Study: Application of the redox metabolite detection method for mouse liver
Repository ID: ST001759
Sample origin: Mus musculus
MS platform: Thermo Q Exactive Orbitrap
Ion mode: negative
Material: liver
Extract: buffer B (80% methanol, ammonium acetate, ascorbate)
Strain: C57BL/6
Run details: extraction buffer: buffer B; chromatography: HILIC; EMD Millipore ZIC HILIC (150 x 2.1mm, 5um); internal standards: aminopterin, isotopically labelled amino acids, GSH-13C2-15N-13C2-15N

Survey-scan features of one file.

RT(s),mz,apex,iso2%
472,331.029,4.8e4,-
472,136.863,3.4e4,-
472,254.963,2.6e4,-
472,265.164,1.9e4,-
472,162.093,1.8e4,-
473,214.971,7.5e4,-
473,222.099,5.1e4,-
473,195.811,4.2e4,-
473,107.050,3.2e4,-
473,83.014,3.0e4,-
473,131.071,2.8e4,-
473,350.073,2.7e4,-
473,72.993,2.7e4,-
473,308.996,2.6e4,-
473,90.028,2.6e4,-
473,187.061,2.5e4,-
473,212.979,2.4e4,-
473,128.997,2.3e4,-
473,244.985,2.0e4,-
473,278.950,1.9e4,-
473,145.087,1.9e4,-
473,227.129,1.9e4,-
475,249.042,1.2e5,-
475,165.997,3.4e4,-
475,372.990,3.3e4,-
475,149.010,3.2e4,-
475,248.046,3.1e4,-
475,142.051,3.0e4,-
475,216.968,2.5e4,-
475,240.003,2.5e4,-
475,483.060,2.5e4,-
475,525.001,2.1e4,-
475,322.083,1.9e4,-
476,98.967,6.3e4,-
476,344.036,4.9e4,-
476,305.082,4.4e4,-
476,552.179,3.3e4,-
476,166.023,2.9e4,-
476,230.944,2.3e4,-
476,251.165,2.2e4,-
476,381.543,2.0e4,-
478,153.997,1.2e5,-
478,257.982,7.7e4,-
478,306.986,5.7e4,-
478,830.104,3.2e4,-
478,116.035,3.0e4,-
478,250.947,3.0e4,-
478,301.035,2.9e4,-
478,379.100,2.2e4,-
478,233.048,2.0e4,-
478,173.046,1.8e4,-
479,248.700,3.7e4,-
479,135.021,9.6e4,-
479,194.986,9.5e4,-
479,255.032,7.9e4,-
479,87.020,4.8e4,-
479,93.019,3.4e4,-
479,151.076,3.1e4,-
479,454.155,2.2e4,-
479,252.944,2.2e4,-
480,279.068,6.9e4,-
481,96.977,1.1e5,-
481,135.023,1.1e5,-
481,135.071,6.1e4,-
481,509.027,5.0e4,-
481,135.016,4.6e4,-
481,296.135,4.4e4,-
481,125.900,4.0e4,-
481,298.047,3.8e4,-
481,138.038,3.2e4,-
481,135.010,3.0e4,-
481,175.010,2.9e4,-
481,152.035,2.9e4,-
481,125.097,2.7e4,-
481,163.113,2.4e4,-
481,279.073,2.3e4,-
481,265.164,2.3e4,-
481,408.967,2.2e4,-
481,77.970,2.0e4,-
482,667.048,1.8e4,-
482,391.001,1.2e5,-
482,351.008,1.2e5,44
482,609.088,9.2e4,-
482,134.988,8.0e4,-
482,161.026,5.9e4,-
482,173.093,5.3e4,-
482,397.023,5.3e4,-
482,219.012,5.2e4,-
482,467.043,4.9e4,-
482,234.697,4.2e4,-
482,295.013,3.3e4,-
482,541.133,3.2e4,-
482,94.030,2.3e4,-
482,307.048,2.1e4,-
482,639.058,2.0e4,-
482,466.989,1.8e4,-
483,603.071,3.6e4,-
484,279.069,8.4e4,-
484,194.997,6.1e4,-
484,445.052,5.4e4,-
